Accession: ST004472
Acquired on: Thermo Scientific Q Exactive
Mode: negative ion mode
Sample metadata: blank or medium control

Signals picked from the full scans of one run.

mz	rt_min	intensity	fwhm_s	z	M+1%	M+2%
349.143	2.78	8.0e4	11	-	-	-
248.034	2.78	7.4e4	2	-	-	-
155.027	2.78	5.8e4	7	-	-	-
78.941	2.79	3.0e5	5	-	-	-
112.955	2.79	2.3e5	4	-	-	-
166.050	2.79	1.1e5	6	-	-	-
78.896	2.79	3.4e5	3	-	-	-
298.046	2.79	3.3e5	5	-	-	-
451.305	2.79	3.2e5	6	-	-	-
330.273	2.79	2.8e5	4	-	-	-
315.057	2.79	2.5e5	5	-	-	-
688.581	2.79	2.4e5	3	-	-	-
361.042	2.79	1.8e5	5	-	-	-
209.097	2.80	4.0e5	5	-	-	-
255.360	2.80	3.1e5	2	-	-	-
259.097	2.80	1.5e5	2	-	-	-
132.923	2.80	7.3e4	3	-	-	-
180.041	2.80	6.3e4	5	-	-	-
97.029	2.80	5.8e4	10	-	-	-
99.926	2.80	2.1e5	13	-	-	-
260.034	2.80	1.7e5	5	-	-	-
191.107	2.80	9.9e4	12	-	-	-
751.459	2.80	7.3e4	3	-	-	-
199.133	2.81	3.4e5	6	-	-	-
743.472	2.81	3.2e5	4	-	-	-
451.169	2.81	2.0e5	6	-	-	-
154.947	2.81	2.0e5	1	-	-	-
361.478	2.81	1.8e5	5	-	-	-
457.186	2.81	1.7e5	2	-	-	-
771.504	2.81	1.7e5	4	1	37	-
241.144	2.81	1.6e5	2	-	-	-
436.274	2.81	1.3e5	2	-	-	-
359.046	2.81	1.1e5	3	-	-	-
359.207	2.81	9.5e4	9	-	-	-
283.414	2.81	7.5e4	3	-	-	-
361.037	2.81	7.3e4	3	-	-	-
224.079	2.81	5.8e4	6	-	-	-
248.973	2.81	5.5e4	2	-	-	-
315.253	2.81	3.1e5	8	-	-	-
408.259	2.81	2.6e5	1	-	-	-
299.044	2.81	2.3e5	5	-	-	-
476.191	2.81	2.0e5	4	-	-	-
476.226	2.81	1.8e5	4	-	-	-
470.078	2.81	1.8e5	3	-	-	-
347.243	2.81	1.5e5	5	-	-	-
213.186	2.81	1.5e5	3	-	-	-
487.400	2.81	1.3e5	4	-	-	-
201.113	2.82	2.4e5	4	-	-	-
225.007	2.82	2.2e5	10	-	-	-
265.147	2.82	1.4e5	8	-	-	-
173.118	2.82	1.3e5	9	-	-	-
483.250	2.82	7.7e4	2	-	-	-
341.118	2.82	3.5e5	5	1	38	-
450.177	2.82	2.2e5	4	-	-	-
803.493	2.82	1.9e5	2	-	-	-
137.986	2.82	1.8e5	10	-	-	-
133.066	2.82	1.6e5	3	-	-	-
333.264	2.82	1.3e5	5	-	-	-
327.217	2.82	1.2e5	2	-	-	-
347.280	2.82	5.5e4	4	-	-	-
319.118	2.82	5.5e4	3	-	-	-
447.062	2.83	3.9e5	12	1	35	-
461.347	2.83	3.8e5	5	-	-	-
308.171	2.83	2.2e5	3	-	-	-
80.894	2.83	2.0e5	3	-	-	-
165.055	2.83	1.8e5	4	-	-	-
744.475	2.83	1.8e5	2	-	-	-
489.171	2.83	1.4e5	4	-	-	-
457.227	2.83	1.3e5	3	-	-	-
430.195	2.83	1.3e5	4	-	-	-
229.144	2.83	1.2e5	1	-	-	-
473.549	2.83	1.2e5	3	-	-	-
280.127	2.83	1.1e5	4	-	-	-
453.221	2.83	4.3e5	4	-	-	-
78.897	2.83	1.8e5	4	-	-	-
404.274	2.83	1.8e5	2	-	-	-
80.940	2.83	1.6e5	3	-	-	-
496.123	2.83	1.6e5	5	-	-	-
472.893	2.83	9.8e4	2	-	-	-
455.220	2.84	4.0e5	5	-	-	-
172.957	2.84	2.4e5	8	-	-	-
586.512	2.84	2.0e5	5	-	-	-
335.150	2.84	1.9e5	3	-	-	-
311.168	2.84	1.7e5	6	-	-	-
472.885	2.84	1.6e5	3	-	-	-
145.050	2.84	1.6e5	4	-	-	-
273.030	2.84	1.6e5	6	-	-	-
240.064	2.84	1.4e5	2	-	-	-
511.219	2.84	1.3e5	6	-	-	-
327.254	2.84	1.3e5	6	-	-	-
444.331	2.84	1.1e5	6	-	-	-
377.283	2.84	9.3e4	3	-	-	-
358.304	2.84	5.5e4	3	-	-	-
379.155	2.84	5.1e4	1	-	-	-
122.009	2.84	4.6e4	2	-	-	-
319.248	2.84	4.5e4	4	-	-	-
409.271	2.84	3.7e5	4	1	30	26
255.104	2.84	2.4e5	3	-	-	-
409.129	2.84	2.1e5	5	-	-	-
149.060	2.84	1.9e5	7	-	-	-
227.129	2.84	1.8e5	7	-	-	-
487.172	2.84	1.3e5	3	-	-	-
136.991	2.84	1.1e5	6	-	-	-
155.107	2.84	9.1e4	1	-	-	-
301.023	2.84	3.9e4	2	-	-	-
87.045	2.85	2.8e5	73	-	-	-
199.170	2.85	2.7e5	41	-	-	-
194.905	2.85	1.6e5	7	-	-	-
213.076	2.85	1.4e5	2	-	-	-
218.896	2.85	1.3e5	9	-	-	-
445.104	2.85	1.2e5	4	-	-	-
235.953	2.85	1.1e5	2	-	-	-
111.020	2.85	1.0e5	58	-	-	-
231.160	2.85	1.0e5	5	-	-	-
137.027	2.85	9.5e4	2	-	-	-
446.356	2.85	9.4e4	3	-	-	-
99.008	2.85	9.2e4	3	-	-	-
385.047	2.85	8.9e4	3	-	-	-
155.071	2.85	3.1e5	7	-	-	-
467.102	2.85	3.0e5	4	1	28	-
373.296	2.85	2.7e5	5	-	-	-
215.014	2.85	2.5e5	9	-	-	-
436.291	2.85	2.5e5	4	-	-	-
334.231	2.85	1.6e5	4	-	-	-
301.144	2.85	1.6e5	4	-	-	-
270.207	2.85	1.4e5	4	-	-	-
223.097	2.85	1.2e5	4	-	-	-
327.181	2.85	1.1e5	5	-	-	-
243.123	2.85	1.1e5	9	-	-	-
431.032	2.85	9.3e4	4	-	-	-
120.016	2.85	9.2e4	7	-	-	-
217.011	2.85	8.4e4	10	-	-	-
299.150	2.85	7.7e4	7	-	-	-
257.139	2.85	7.5e4	3	-	-	-
673.445	2.85	6.7e4	3	-	-	-
345.177	2.85	6.6e4	3	-	-	-
299.259	2.86	4.0e5	6	1	15	-
254.882	2.86	3.4e5	6	-	-	-
252.884	2.86	2.8e5	6	-	-	-
465.103	2.86	2.7e5	4	-	-	-
169.087	2.86	1.9e5	8	-	-	-
239.128	2.86	1.5e5	7	-	-	-
139.076	2.86	1.5e5	10	-	-	-
656.554	2.86	1.3e5	10	-	-	-
127.040	2.86	1.2e5	10	-	-	-
152.035	2.86	1.2e5	66	-	-	-
296.929	2.86	9.2e4	5	-	-	-
156.001	2.86	8.5e4	11	-	-	-
199.061	2.86	8.3e4	9	-	-	-
125.035	2.86	8.2e4	4	-	-	-
193.087	2.86	8.1e4	4	-	-	-
267.090	2.86	3.8e5	25	-	-	-
343.131	2.86	2.3e5	4	1	28	-
241.108	2.86	1.6e5	6	-	-	-
448.174	2.86	1.4e5	6	-	-	-
456.221	2.86	1.1e5	3	-	-	-
257.103	2.86	9.0e4	9	-	-	-
313.129	2.86	8.9e4	6	-	-	-
355.167	2.86	7.5e4	2	-	-	-
482.090	2.86	7.3e4	2	-	-	-
391.544	2.86	5.2e4	2	-	-	-
215.165	2.87	3.0e5	5	-	-	-
151.040	2.87	2.7e5	7	-	-	-
335.099	2.87	1.5e5	4	-	-	-
225.113	2.87	1.5e5	4	-	-	-
100.004	2.87	1.4e5	5	-	-	-
421.155	2.87	1.4e5	3	-	-	-
315.145	2.87	1.1e5	4	-	-	-
158.126	2.87	1.1e5	10	-	-	-
301.129	2.87	1.0e5	5	-	-	-
96.977	2.87	9.7e4	2	-	-	-
141.092	2.87	8.7e4	2	-	-	-
183.004	2.87	8.0e4	9	-	-	-
235.181	2.87	7.8e4	5	-	-	-
377.139	2.87	7.8e4	6	-	-	-
154.014	2.87	7.2e4	4	-	-	-
147.045	2.87	6.8e4	7	-	-	-
177.055	2.87	6.7e4	3	-	-	-
253.108	2.87	6.5e4	7	-	-	-
112.985	2.87	1.3e5	10	-	-	-
433.010	2.87	1.0e5	2	-	-	-
301.005	2.87	9.5e4	5	-	-	-
245.102	2.87	8.7e4	6	-	-	-
454.225	2.87	8.6e4	4	-	-	-
285.134	2.87	7.3e4	7	-	-	-
184.069	2.87	7.2e4	8	-	-	-
305.233	2.87	6.8e4	3	-	-	-
273.134	2.87	6.7e4	7	-	-	-
374.299	2.87	6.3e4	3	-	-	-
345.191	2.87	6.3e4	5	-	-	-
185.045	2.87	6.0e4	9	-	-	-
178.844	2.88	1.4e5	7	-	-	-
187.097	2.88	1.3e5	6	-	-	-
201.076	2.88	1.1e5	10	-	-	-
294.931	2.88	9.2e4	7	-	-	-
139.023	2.88	7.8e4	7	-	-	-
375.023	2.88	6.8e4	4	-	-	-
103.040	2.88	6.5e4	6	-	-	-
123.056	2.88	6.2e4	11	-	-	-
195.066	2.88	5.9e4	3	-	-	-
131.944	2.88	5.6e4	4	-	-	-
185.118	2.88	3.1e5	5	-	-	-
226.060	2.88	2.2e5	4	-	-	-
221.104	2.88	1.5e5	9	-	-	-
352.213	2.88	1.4e5	6	-	-	-
141.055	2.88	1.0e5	6	-	-	-
181.050	2.88	8.6e4	4	-	-	-
173.045	2.88	8.5e4	7	-	-	-
419.301	2.88	8.0e4	3	-	-	-
211.046	2.88	7.3e4	2	-	-	-
255.124	2.88	7.3e4	8	-	-	-
192.066	2.88	6.7e4	2	-	-	-
200.119	2.88	6.6e4	8	-	-	-
267.123	2.88	6.4e4	6	-	-	-
295.085	2.88	6.0e4	6	-	-	-
235.121	2.88	5.9e4	3	-	-	-
163.896	2.88	5.4e4	3	-	-	-
109.029	2.88	5.0e4	7	-	-	-
417.056	2.89	2.2e5	5	1	26	-
269.139	2.89	1.6e5	8	-	-	-
180.842	2.89	1.4e5	7	-	-	-
513.261	2.89	1.2e5	3	-	-	-
183.102	2.89	1.1e5	7	-	-	-
131.071	2.89	1.0e5	8	-	-	-
213.113	2.89	1.0e5	5	-	-	-
683.582	2.89	9.7e4	10	-	-	-
160.843	2.89	9.7e4	7	-	-	-
408.964	2.89	9.3e4	3	-	-	-
80.894	2.89	8.9e4	4	-	-	-
227.092	2.89	8.6e4	9	-	-	-
259.118	2.89	8.1e4	6	-	-	-
229.108	2.89	7.6e4	6	-	-	-
209.154	2.89	7.6e4	6	-	-	-
187.107	2.89	7.5e4	12	-	-	-
117.055	2.89	7.4e4	5	-	-	-
124.016	2.89	6.8e4	4	-	-	-
118.030	2.89	6.0e4	10	-	-	-
283.417	2.89	5.8e4	5	-	-	-
507.030	2.89	5.7e4	2	-	-	-
96.009	2.89	5.2e4	175	-	-	-
163.040	2.89	4.6e4	2	-	-	-
113.926	2.89	4.1e4	2	-	-	-
389.528	2.89	3.7e5	2	-	-	-
627.520	2.89	3.1e5	10	1	43	-
157.050	2.89	2.2e5	8	-	-	-
98.024	2.89	1.7e5	55	-	-	-
87.008	2.89	1.6e5	8	-	-	-
99.045	2.89	1.5e5	9	-	-	-
196.994	2.89	1.4e5	5	-	-	-
410.963	2.89	9.9e4	3	-	-	-
281.248	2.89	9.5e4	8	-	-	-
179.071	2.89	6.7e4	5	-	-	-
139.040	2.89	6.1e4	7	-	-	-
248.973	2.89	6.1e4	4	-	-	-
105.960	2.89	6.0e4	12	-	-	-
181.087	2.89	5.7e4	6	-	-	-
111.045	2.89	5.6e4	5	-	-	-
217.108	2.89	5.6e4	4	-	-	-
182.045	2.89	5.5e4	6	-	-	-
132.923	2.89	5.4e4	5	-	-	-
387.202	2.89	5.3e4	3	-	-	-
245.139	2.89	5.1e4	10	-	-	-
142.917	2.90	3.4e5	7	-	-	-
655.551	2.90	3.2e5	12	-	-	-
140.919	2.90	2.9e5	6	-	-	-
203.092	2.90	1.6e5	5	-	-	-
143.071	2.90	1.4e5	6	-	-	-
199.097	2.90	1.3e5	7	-	-	-
417.040	2.90	1.1e5	2	-	-	-
171.066	2.90	1.1e5	6	-	-	-
325.166	2.90	9.1e4	6	-	-	-
173.081	2.90	6.6e4	6	-	-	-
474.284	2.90	6.6e4	5	-	-	-
105.046	2.90	6.2e4	9	-	-	-
118.004	2.90	5.9e4	7	-	-	-
395.149	2.90	5.8e4	5	-	-	-
269.103	2.90	5.5e4	3	-	-	-
254.176	2.90	5.3e4	3	-	-	-
151.076	2.90	5.0e4	6	-	-	-
180.037	2.90	4.8e4	7	-	-	-
449.041	2.90	4.8e4	4	-	-	-
311.295	2.90	4.4e4	3	-	-	-
289.129	2.90	4.1e4	4	-	-	-
405.285	2.90	3.6e5	4	1	23	-
227.058	2.90	1.8e5	4	-	-	-
157.087	2.90	1.7e5	11	-	-	-
211.097	2.90	1.6e5	6	-	-	-
169.050	2.90	1.5e5	6	-	-	-
95.980	2.90	1.4e5	7	-	-	-
511.262	2.90	1.1e5	6	-	-	-
137.024	2.90	1.0e5	11	-	-	-
125.097	2.90	8.7e4	7	-	-	-
119.976	2.90	8.3e4	8	-	-	-
231.087	2.90	6.9e4	4	-	-	-
149.024	2.90	6.7e4	6	-	-	-
273.098	2.90	5.6e4	7	-	-	-
271.118	2.90	5.5e4	8	-	-	-
367.155	2.90	5.5e4	8	-	-	-
141.067	2.90	5.1e4	7	-	-	-
209.081	2.90	4.4e4	4	-	-	-
684.585	2.90	3.9e4	4	-	-	-
224.027	2.91	3.1e5	4	-	-	-
185.081	2.91	1.8e5	8	-	-	-
431.337	2.91	1.7e5	4	-	-	-
417.601	2.91	1.5e5	2	-	-	-
454.051	2.91	1.2e5	3	-	-	-
271.227	2.91	1.2e5	5	-	-	-
226.065	2.91	1.1e5	4	-	-	-
301.060	2.91	1.1e5	4	-	-	-
113.061	2.91	8.7e4	5	-	-	-
494.333	2.91	8.4e4	2	-	-	-
277.202	2.91	7.2e4	6	-	-	-
120.020	2.91	6.3e4	8	-	-	-
182.824	2.91	6.3e4	7	-	-	-
334.223	2.91	5.4e4	3	-	-	-
286.202	2.91	5.0e4	5	-	-	-
255.087	2.91	5.0e4	4	-	-	-
472.979	2.91	4.2e4	2	-	-	-
209.045	2.91	4.0e4	5	-	-	-
144.045	2.91	4.2e5	6	-	-	-
483.232	2.91	2.4e5	4	1	22	100
85.029	2.91	1.9e5	19	-	-	-
466.301	2.91	1.8e5	4	-	-	-
461.311	2.91	1.5e5	5	1	27	-
242.037	2.91	1.1e5	3	-	-	-
166.014	2.91	1.1e5	8	-	-	-
239.092	2.91	1.0e5	4	-	-	-
125.060	2.91	9.2e4	4	-	-	-
224.031	2.91	8.1e4	4	-	-	-
217.180	2.91	8.0e4	5	-	-	-
197.082	2.91	7.9e4	7	-	-	-
150.001	2.91	7.2e4	5	-	-	-
136.016	2.91	6.8e4	5	-	-	-
401.217	2.91	6.5e4	5	-	-	-
153.055	2.91	6.1e4	2	-	-	-
299.222	2.91	5.3e4	6	-	-	-
196.025	2.91	4.7e4	5	-	-	-
447.295	2.91	4.5e4	4	-	-	-
357.192	2.91	4.2e4	3	-	-	-
177.092	2.91	4.1e4	3	-	-	-
90.010	2.91	4.0e4	110	-	-	-
283.418	2.91	3.9e4	3	-	-	-
195.139	2.91	3.6e4	4	-	-	-
76.970	2.92	2.7e5	8	-	-	-
159.066	2.92	2.5e5	5	-	-	-
101.024	2.92	1.7e5	51	-	-	-
97.066	2.92	1.4e5	4	-	-	-
201.149	2.92	8.3e4	4	-	-	-
287.186	2.92	6.6e4	5	-	-	-
254.126	2.92	5.4e4	8	-	-	-
156.998	2.92	5.3e4	7	-	-	-
98.949	2.92	4.2e4	5	-	-	-
189.067	2.92	3.9e4	4	-	-	-
127.076	2.92	1.2e5	7	-	-	-
255.104	2.92	9.0e4	4	-	-	-
243.035	2.92	7.2e4	3	-	-	-
155.082	2.92	7.2e4	5	-	-	-
177.055	2.92	4.5e4	3	-	-	-
164.035	2.92	4.5e4	8	-	-	-
317.160	2.92	3.7e4	6	-	-	-
113.024	2.93	9.0e4	11	-	-	-
300.025	2.93	8.3e4	8	-	-	-
427.031	2.93	7.8e4	2	-	-	-
301.023	2.93	5.8e4	5	-	-	-
187.134	2.93	5.6e4	9	-	-	-
380.032	2.93	4.8e4	3	-	-	-
253.040	2.93	3.7e4	4	-	-	-
299.026	2.94	4.4e5	5	-	-	-
287.222	2.94	1.0e5	5	-	-	-
200.050	2.94	8.6e4	7	-	-	-
118.041	2.94	6.4e4	8	-	-	-
489.212	2.94	5.8e4	4	-	-	-
365.015	2.94	5.0e4	3	-	-	-
119.947	2.94	4.9e4	3	-	-	-
328.168	2.94	4.0e4	4	-	-	-
101.061	2.95	3.7e5	72	-	-	-
467.314	2.95	1.9e5	4	-	-	-
277.015	2.95	1.8e5	3	-	-	-
410.221	2.95	1.3e5	3	-	-	-
146.024	2.95	1.1e5	93	-	-	-
279.012	2.95	7.0e4	3	-	-	-
138.875	2.95	6.8e4	3	-	-	-
381.242	2.95	5.9e4	5	-	-	-
217.071	2.95	5.5e4	6	-	-	-
191.057	2.95	5.1e4	12	-	-	-
429.028	2.95	4.4e4	2	-	-	-
143.035	2.95	3.7e4	7	-	-	-
166.062	2.95	2.2e5	7	-	-	-
338.012	2.95	1.0e5	5	-	-	-
377.173	2.95	7.5e4	3	-	-	-
409.165	2.95	4.8e4	6	-	-	-
114.895	2.95	4.7e4	3	-	-	-
293.080	2.95	4.5e4	2	-	-	-
357.228	2.95	4.3e4	5	-	-	-
135.894	2.96	3.5e5	3	-	-	-
353.013	2.96	3.1e5	3	1	21	44
194.057	2.96	1.9e5	6	-	-	-
137.891	2.96	1.2e5	3	-	-	-
483.316	2.96	8.2e4	3	-	-	-
319.027	2.96	5.9e4	3	-	-	-
